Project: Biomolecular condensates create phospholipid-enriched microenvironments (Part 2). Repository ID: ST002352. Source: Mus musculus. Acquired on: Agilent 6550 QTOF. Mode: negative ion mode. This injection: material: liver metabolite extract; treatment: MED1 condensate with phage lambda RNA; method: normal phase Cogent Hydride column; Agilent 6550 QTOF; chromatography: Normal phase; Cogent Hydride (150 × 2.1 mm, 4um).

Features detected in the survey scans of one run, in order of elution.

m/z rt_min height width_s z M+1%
347.004 3.82 2.7e4 139 - -
447.137 3.85 3.3e4 9 - -
221.012 4.00 4.4e4 64 - -
239.078 4.00 3.9e4 27 - -
283.104 4.00 3.6e4 13 - -
103.004 4.02 2.6e4 12 - -
358.958 4.04 4.5e4 36 - -
262.973 4.04 2.7e4 22 - -
152.996 4.05 4.3e4 19 - -
71.014 4.07 4.4e4 37 - -
131.035 4.07 2.6e4 8 - -
317.003 4.09 4.4e4 63 - -
401.076 4.09 2.8e4 7 - -
331.035 4.09 2.7e4 19 - -
330.041 4.10 3.4e4 35 - -
87.009 4.10 3.4e4 28 - -
218.033 4.10 3.1e4 18 - -
347.004 4.10 2.6e4 51 - -
148.992 4.12 4.3e4 59 - -
299.994 4.12 2.9e4 29 - -
463.188 4.14 3.6e4 62 - -
194.996 4.14 3.1e4 4 - -
239.023 4.15 3.3e4 52 - -
294.984 4.40 2.6e4 27 - -
383.101 4.45 3.2e4 14 - -
282.085 4.55 2.6e4 11 - -
289.284 4.65 4.7e4 12 - -
255.233 4.65 3.9e4 64 - -
154.949 4.65 3.3e4 93 - -
134.895 4.65 2.5e4 21 - -
114.934 4.76 3.3e4 48 - -
195.906 4.78 3.2e4 39 - -
293.892 4.78 3.1e4 22 - -
192.991 4.82 2.6e4 38 - -
283.264 4.83 3.0e4 33 - -
220.989 4.85 3.3e4 92 - -
88.004 4.96 2.6e4 17 - -
138.986 5.00 2.7e4 10 - -
215.067 5.06 2.5e4 4 - -
616.105 5.16 3.4e4 16 - -
